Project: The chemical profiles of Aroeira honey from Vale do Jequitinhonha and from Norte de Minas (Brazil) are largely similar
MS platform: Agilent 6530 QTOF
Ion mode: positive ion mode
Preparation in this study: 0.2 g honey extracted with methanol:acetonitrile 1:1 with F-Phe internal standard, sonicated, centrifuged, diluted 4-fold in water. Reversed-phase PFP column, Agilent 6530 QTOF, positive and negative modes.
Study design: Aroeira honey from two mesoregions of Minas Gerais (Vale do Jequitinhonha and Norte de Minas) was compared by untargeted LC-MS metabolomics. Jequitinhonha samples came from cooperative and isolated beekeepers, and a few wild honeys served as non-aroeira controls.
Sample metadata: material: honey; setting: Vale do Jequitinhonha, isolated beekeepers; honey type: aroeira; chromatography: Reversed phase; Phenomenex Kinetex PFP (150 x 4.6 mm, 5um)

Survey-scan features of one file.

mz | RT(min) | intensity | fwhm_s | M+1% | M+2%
234.150 | 6.33 | 1.1e3 | 6 | - | -
513.170 | 6.33 | 1.1e3 | 3 | - | -
141.002 | 6.34 | 1.4e3 | 4 | - | -
127.037 | 6.38 | 1.5e3 | 4 | - | -
232.097 | 6.39 | 1.8e3 | 11 | - | -
163.086 | 6.39 | 1.1e3 | 4 | - | -
234.150 | 6.41 | 1.1e3 | 10 | - | -
255.270 | 6.41 | 1.1e3 | 6 | - | -
137.962 | 6.41 | 1.0e3 | 3 | - | -
108.080 | 6.41 | 9.9e2 | 14 | - | -
303.147 | 6.41 | 9.6e2 | 3 | - | -
229.133 | 6.42 | 2.1e3 | 4 | - | -
126.967 | 6.43 | 1.4e3 | 20 | - | -
265.124 | 6.43 | 1.3e3 | 4 | - | -
166.958 | 6.43 | 1.1e3 | 11 | - | -
135.046 | 6.43 | 1.1e3 | 7 | - | -
154.906 | 6.43 | 9.8e2 | 5 | - | -
353.303 | 6.43 | 9.7e2 | 5 | - | -
161.062 | 6.44 | 1.5e3 | 6 | - | -
350.083 | 6.44 | 1.1e3 | 5 | - | -
163.123 | 6.45 | 9.9e2 | 5 | - | -
320.111 | 6.45 | 9.5e2 | 3 | - | -
379.186 | 6.46 | 1.1e3 | 3 | - | -
441.300 | 6.46 | 1.1e3 | 5 | - | -
319.131 | 6.46 | 1.0e3 | 4 | - | -
120.045 | 6.47 | 1.0e3 | 5 | - | -
118.066 | 6.47 | 9.5e2 | 4 | - | -
297.241 | 6.48 | 1.4e3 | 12 | - | -
209.098 | 6.49 | 1.2e3 | 5 | - | -
146.059 | 6.49 | 1.0e3 | 13 | - | -
178.122 | 6.50 | 2.2e3 | 14 | - | -
652.245 | 6.50 | 2.0e3 | 6 | 35 | -
293.180 | 6.50 | 1.4e3 | 4 | - | -
365.109 | 6.51 | 1.5e3 | 8 | - | -
174.092 | 6.51 | 1.3e3 | 14 | - | -
517.131 | 6.51 | 1.2e3 | 3 | - | -
401.190 | 6.51 | 1.1e3 | 3 | - | -
402.064 | 6.52 | 2.5e3 | 7 | - | -
554.150 | 6.52 | 1.6e3 | 4 | - | -
386.086 | 6.52 | 1.1e3 | 10 | - | -
